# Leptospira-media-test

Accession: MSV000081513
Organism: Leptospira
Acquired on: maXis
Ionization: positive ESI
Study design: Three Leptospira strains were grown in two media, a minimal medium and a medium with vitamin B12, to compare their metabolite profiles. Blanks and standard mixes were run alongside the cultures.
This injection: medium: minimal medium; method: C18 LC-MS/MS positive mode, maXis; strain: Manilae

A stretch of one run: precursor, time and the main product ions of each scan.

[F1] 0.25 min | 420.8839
[164.929,50]|[185.042,164]|[203.052,241]|[204.921,37]|[365.105,999]|[366.111,95]

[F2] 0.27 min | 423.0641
[142.949,38]|[164.926,36]|[185.041,103]|[203.052,346]|[365.106,999]|[366.110,137]

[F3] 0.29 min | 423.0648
[164.930,48]|[185.041,115]|[203.052,340]|[365.105,999]|[366.110,118]|[367.110,32]

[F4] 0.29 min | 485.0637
[142.948,73]|[164.929,31]|[185.041,114]|[203.053,263]|[365.106,999]|[366.110,221]

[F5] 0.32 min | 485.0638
[142.948,99]|[164.929,80]|[185.042,60]|[203.052,251]|[288.852,30]|[365.105,999]|[366.108,179]|[367.110,37]

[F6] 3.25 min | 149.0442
[73.047,176]|[75.027,193]|[91.058,82]|[93.038,235]|[104.983,94]|[105.035,87]|[115.002,328]|[120.979,132]|[122.992,82]|[133.013,999]|[134.009,119]|[135.010,77]|[138.988,124]|[149.043,128]

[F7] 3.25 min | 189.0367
[132.966,31]|[133.011,62]|[149.045,118]|[151.023,543]|[152.026,108]|[167.053,213]|[168.059,35]|[169.033,999]|[170.035,120]

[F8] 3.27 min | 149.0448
[73.048,184]|[75.027,175]|[91.058,169]|[93.036,181]|[105.032,146]|[115.001,208]|[120.977,294]|[133.014,999]

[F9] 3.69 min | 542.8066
[87.045,104]|[89.062,193]|[105.034,394]|[133.085,371]|[149.059,132]|[155.070,134]|[163.027,94]|[177.114,148]|[197.012,72]|[207.054,94]|[215.024,127]|[225.063,83]|[230.070,999]|[233.073,128]|[263.121,79]|[267.053,104]|[285.064,277]|[305.157,170]|[337.101,234]|[349.186,149]|[355.107,171]|[393.211,158]|[437.239,186]|[481.271,99]|[505.280,116]|[520.268,133]

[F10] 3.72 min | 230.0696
[77.039,40]|[95.049,88]|[105.034,999]|[106.037,85]|[149.059,819]|[150.062,79]|[160.990,67]|[163.027,38]|[179.000,166]|[197.012,328]|[198.017,36]|[215.023,370]

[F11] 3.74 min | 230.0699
[77.037,50]|[95.049,123]|[105.034,959]|[106.039,52]|[149.058,999]|[150.059,69]|[160.988,56]|[163.029,37]|[179.002,149]|[181.039,33]|[197.010,178]|[215.022,335]

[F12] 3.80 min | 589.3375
[87.046,180]|[89.061,765]|[133.063,126]|[133.086,999]|[155.070,150]|[173.080,93]|[175.095,118]|[177.113,187]|[199.093,112]|[217.104,97]|[221.140,107]|[233.074,93]|[239.150,141]|[243.124,87]|[287.153,90]|[305.157,98]|[331.181,108]|[349.176,128]|[393.206,169]|[437.232,138]|[481.262,140]|[586.299,582]|[586.806,441]|[587.313,114]|[587.814,172]

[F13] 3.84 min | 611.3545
[87.044,77]|[89.061,469]|[113.058,68]|[131.072,80]|[133.086,999]|[155.069,100]|[157.089,76]|[177.111,223]|[195.123,83]|[199.097,151]|[221.136,74]|[239.147,76]|[243.126,93]|[287.144,102]|[331.176,88]|[349.189,74]|[375.204,78]|[393.208,88]|[608.315,342]|[608.816,174]|[609.320,308]

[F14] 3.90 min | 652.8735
[87.045,125]|[89.061,346]|[111.046,122]|[131.072,137]|[133.085,999]|[137.062,112]|[139.075,70]|[155.067,147]|[175.099,127]|[177.111,337]|[195.126,94]|[199.095,89]|[217.108,80]|[221.134,76]|[243.124,84]|[261.130,149]|[283.175,100]|[287.145,126]|[305.161,174]|[331.177,101]|[349.181,87]|[371.231,70]|[375.201,85]|[393.210,247]|[437.235,270]|[463.257,99]|[481.266,156]|[525.288,166]

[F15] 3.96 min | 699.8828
[89.059,292]|[111.044,73]|[113.058,68]|[125.061,42]|[131.068,57]|[133.086,416]|[137.059,70]|[175.098,51]|[177.113,143]|[261.133,66]|[287.150,85]|[305.155,100]|[349.183,79]|[375.195,56]|[393.210,102]|[394.212,52]|[437.231,119]|[438.229,42]|[481.254,87]|[482.260,47]|[525.280,120]|[622.033,45]|[696.370,378]|[696.872,401]|[697.369,207]|[697.870,50]|[698.369,52]|[699.878,999]

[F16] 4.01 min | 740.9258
[89.061,472]|[133.086,999]|[134.091,98]|[157.080,74]|[177.111,391]|[261.133,103]|[283.181,82]|[305.158,123]|[331.171,150]|[349.179,171]|[393.214,227]|[437.235,144]|[481.262,116]|[525.285,174]|[569.319,124]

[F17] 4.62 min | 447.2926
[178.999,45]|[197.011,51]|[215.022,137]|[261.111,51]|[313.104,36]|[447.293,999]

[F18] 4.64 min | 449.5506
[179.003,82]|[197.011,82]|[215.023,164]|[261.113,72]|[447.294,999]

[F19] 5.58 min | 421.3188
[292.198,70]|[293.188,64]|[302.184,73]|[376.218,55]|[376.259,999]|[377.264,285]|[394.269,126]|[395.274,44]

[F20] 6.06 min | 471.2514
[120.965,62]|[145.998,35]|[154.942,62]|[172.954,54]|[190.962,71]|[195.002,129]|[210.969,32]|[228.978,93]|[270.932,33]|[308.944,77]|[311.192,37]|[311.260,445]|[312.259,65]|[326.955,35]|[329.204,44]|[351.251,62]|[413.211,121]|[429.176,49]|[431.216,999]|[432.217,99]|[447.184,668]|[448.185,84]|[465.190,102]|[466.206,36]|[469.194,30]

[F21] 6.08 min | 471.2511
[120.967,79]|[190.962,53]|[195.002,203]|[311.258,347]|[312.262,47]|[333.241,57]|[351.248,48]|[413.205,143]|[423.175,65]|[431.216,999]|[432.220,85]|[447.184,393]|[448.192,47]|[466.199,48]

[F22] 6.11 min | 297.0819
[73.047,56]|[91.058,40]|[207.031,35]|[209.014,31]|[225.042,376]|[226.043,78]|[227.026,76]|[229.001,41]|[248.988,53]|[265.020,193]|[266.019,58]|[266.998,543]|[267.999,130]|[268.997,82]|[281.051,223]|[282.049,56]|[283.030,999]|[284.030,208]|[285.028,130]

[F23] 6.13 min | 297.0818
[73.048,81]|[207.033,43]|[225.042,408]|[226.042,75]|[227.028,60]|[229.002,40]|[248.986,49]|[265.019,188]|[266.999,561]|[267.999,138]|[268.998,90]|[281.051,237]|[282.049,51]|[283.030,999]|[284.030,253]|[285.027,116]

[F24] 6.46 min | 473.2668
[120.968,37]|[136.931,64]|[145.995,51]|[192.955,33]|[195.002,114]|[210.969,47]|[228.976,47]|[246.987,31]|[270.929,48]|[308.944,102]|[313.274,548]|[314.278,73]|[326.958,70]|[353.261,71]|[364.966,116]|[382.978,38]|[405.164,66]|[411.184,31]|[415.220,133]|[416.228,31]|[423.171,30]|[433.234,999]|[434.236,84]|[449.199,169]|[450.201,42]|[467.209,147]

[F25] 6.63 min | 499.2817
[172.957,37]|[192.954,32]|[195.003,149]|[210.966,37]|[308.949,46]|[313.267,33]|[325.271,33]|[326.957,35]|[339.290,473]|[340.295,73]|[361.274,34]|[364.973,30]|[379.285,40]|[441.239,159]|[442.253,35]|[457.207,51]|[459.248,999]|[460.253,145]|[475.213,426]|[476.214,125]|[493.220,55]|[494.222,35]

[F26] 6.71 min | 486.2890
[98.985,47]|[155.009,117]|[173.021,63]|[313.274,999]|[314.278,205]|[315.281,49]|[419.183,33]

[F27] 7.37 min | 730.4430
[87.045,50]|[133.085,65]|[177.111,76]|[283.261,391]|[284.264,75]|[727.422,93]|[727.927,59]|[728.439,54]|[730.438,999]

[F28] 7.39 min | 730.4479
[89.062,95]|[133.086,69]|[239.143,46]|[283.262,450]|[284.262,106]|[437.243,40]|[727.434,123]|[727.934,128]|[728.425,72]|[730.439,999]

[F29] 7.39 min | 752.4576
[89.061,47]|[133.086,117]|[134.088,48]|[283.264,288]|[284.264,67]|[393.215,86]|[525.289,61]|[749.440,88]|[749.949,106]|[750.446,110]|[752.454,999]

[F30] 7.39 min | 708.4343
[133.086,132]|[239.233,56]|[283.261,610]|[284.263,135]|[349.183,72]|[705.418,193]|[705.922,174]|[706.424,56]|[708.430,999]

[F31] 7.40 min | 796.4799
[133.085,115]|[177.114,83]|[283.263,626]|[284.269,99]|[569.334,68]|[793.470,180]|[793.975,132]|[794.480,97]|[796.478,999]

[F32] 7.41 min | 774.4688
[89.059,55]|[133.085,125]|[177.108,45]|[261.133,46]|[283.263,529]|[284.266,135]|[437.241,66]|[481.264,47]|[526.291,32]|[771.454,108]|[771.960,78]|[772.460,46]|[774.467,999]

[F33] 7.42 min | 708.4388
[89.058,208]|[133.088,242]|[283.264,999]|[284.265,246]|[481.262,97]|[705.427,315]|[705.912,351]|[706.420,141]

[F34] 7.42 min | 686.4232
[89.061,42]|[133.086,98]|[177.112,84]|[283.262,390]|[284.266,41]|[481.271,42]|[683.410,213]|[683.908,43]|[686.413,999]

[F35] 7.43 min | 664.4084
[133.086,169]|[283.263,999]|[284.265,145]|[339.291,337]|[437.230,103]|[481.267,103]|[622.034,344]|[661.387,320]|[661.897,164]|[662.393,94]|[662.892,110]

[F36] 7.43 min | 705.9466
[89.059,128]|[133.082,233]|[177.115,107]|[283.263,999]|[284.266,192]|[437.238,89]|[481.259,89]|[525.291,112]

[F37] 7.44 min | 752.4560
[89.059,45]|[133.086,136]|[177.109,29]|[239.232,21]|[283.263,479]|[284.266,100]|[481.258,32]|[525.287,53]|[749.451,126]|[749.946,107]|[750.452,44]|[752.452,999]

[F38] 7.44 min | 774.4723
[89.059,51]|[133.087,74]|[177.113,63]|[283.262,575]|[284.267,117]|[285.267,24]|[331.176,61]|[375.201,28]|[463.259,29]|[481.265,40]|[525.294,31]|[730.936,26]|[760.431,25]|[771.452,118]|[771.956,176]|[772.468,88]|[774.466,999]

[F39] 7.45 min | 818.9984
[89.060,54]|[133.085,97]|[177.111,82]|[221.138,32]|[283.216,40]|[283.262,649]|[284.266,181]|[309.289,40]|[481.264,39]|[815.481,93]|[815.987,110]|[816.487,68]|[817.490,33]|[818.995,999]

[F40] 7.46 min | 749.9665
[89.063,57]|[133.086,260]|[137.060,50]|[177.110,79]|[243.128,47]|[283.262,999]|[284.266,181]|[327.205,44]

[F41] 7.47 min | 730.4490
[89.062,56]|[131.071,22]|[133.085,97]|[137.058,33]|[155.070,26]|[177.113,34]|[239.232,23]|[283.263,621]|[284.266,96]|[285.270,30]|[309.271,29]|[349.182,22]|[437.232,42]|[507.280,20]|[525.297,19]|[709.431,29]|[727.432,169]|[727.935,93]|[728.432,97]|[728.933,32]|[730.440,999]

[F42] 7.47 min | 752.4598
[89.058,20]|[133.087,71]|[177.113,54]|[217.104,17]|[283.263,457]|[284.267,75]|[309.268,18]|[349.183,21]|[393.215,25]|[481.262,38]|[525.287,24]|[727.431,17]|[749.439,150]|[749.945,126]|[750.457,42]|[750.944,22]|[752.452,999]

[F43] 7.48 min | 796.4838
[89.060,50]|[131.069,22]|[133.085,91]|[221.135,21]|[283.167,18]|[283.263,464]|[284.267,74]|[291.230,19]|[309.276,26]|[375.201,30]|[419.227,27]|[481.259,38]|[482.266,24]|[525.285,25]|[730.447,23]|[730.945,20]|[752.456,26]|[785.423,18]|[793.477,155]|[793.979,121]|[794.483,64]|[794.972,43]|[796.476,999]

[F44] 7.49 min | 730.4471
[89.060,39]|[133.086,137]|[155.071,18]|[177.110,25]|[239.232,18]|[283.263,588]|[284.266,142]|[309.280,38]|[331.172,18]|[375.199,23]|[393.212,20]|[437.230,34]|[481.266,41]|[727.430,196]|[727.934,100]|[728.433,84]|[728.927,21]|[730.439,999]

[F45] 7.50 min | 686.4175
[89.058,63]|[133.085,114]|[177.112,45]|[283.264,610]|[284.265,107]|[287.148,25]|[309.275,90]|[393.207,30]|[437.238,34]|[481.260,26]|[664.732,21]|[683.403,146]|[683.902,144]|[684.410,56]|[686.413,999]

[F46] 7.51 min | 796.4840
[89.057,26]|[133.085,166]|[155.069,24]|[177.112,27]|[199.096,24]|[255.236,22]|[283.264,577]|[284.266,118]|[285.265,21]|[287.148,17]|[291.231,42]|[309.273,27]|[311.301,22]|[349.185,24]|[393.206,29]|[419.225,17]|[481.264,30]|[525.286,24]|[663.338,17]|[730.936,20]|[782.949,19]|[793.472,160]|[793.972,133]|[794.483,72]|[794.969,43]|[796.479,999]

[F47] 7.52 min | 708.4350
[89.059,62]|[111.047,20]|[133.086,139]|[177.112,36]|[283.263,638]|[284.267,103]|[305.157,21]|[309.280,61]|[393.209,22]|[481.267,34]|[705.416,191]|[705.925,122]|[706.422,55]|[708.426,999]

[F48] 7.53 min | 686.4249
[89.060,77]|[95.088,34]|[133.086,211]|[177.111,105]|[283.263,999]|[284.266,148]|[285.271,58]|[309.284,53]|[375.196,32]|[481.251,58]|[661.882,32]|[664.721,39]|[665.407,32]|[683.405,308]|[683.905,240]|[684.414,71]

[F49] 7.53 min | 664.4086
[89.061,64]|[95.087,34]|[131.069,36]|[133.085,126]|[155.016,30]|[155.068,31]|[177.112,72]|[239.239,28]|[283.263,832]|[284.266,150]|[305.157,27]|[309.276,86]|[331.170,39]|[339.294,77]|[340.296,33]|[375.197,32]|[393.208,29]|[437.237,52]|[481.266,34]|[525.285,27]|[622.024,66]|[661.392,211]|[661.888,80]|[662.395,61]|[662.888,32]|[664.402,999]

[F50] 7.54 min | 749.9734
[89.059,154]|[133.084,220]|[157.082,31]|[177.112,138]|[255.231,46]|[283.179,45]|[283.263,999]|[284.265,266]|[285.266,34]|[305.157,31]|[309.278,75]|[310.280,34]|[331.178,50]|[375.197,33]|[393.208,37]|[437.234,40]|[481.262,87]|[525.290,32]|[547.327,39]|[708.921,41]

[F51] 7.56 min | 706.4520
[89.060,115]|[133.085,194]|[134.091,41]|[155.069,54]|[175.099,49]|[177.113,59]|[184.075,157]|[221.140,34]|[239.237,44]|[283.223,65]|[283.263,999]|[284.267,241]|[287.157,34]|[309.279,145]|[331.176,61]|[375.196,60]|[393.205,32]|[437.239,74]|[525.292,44]
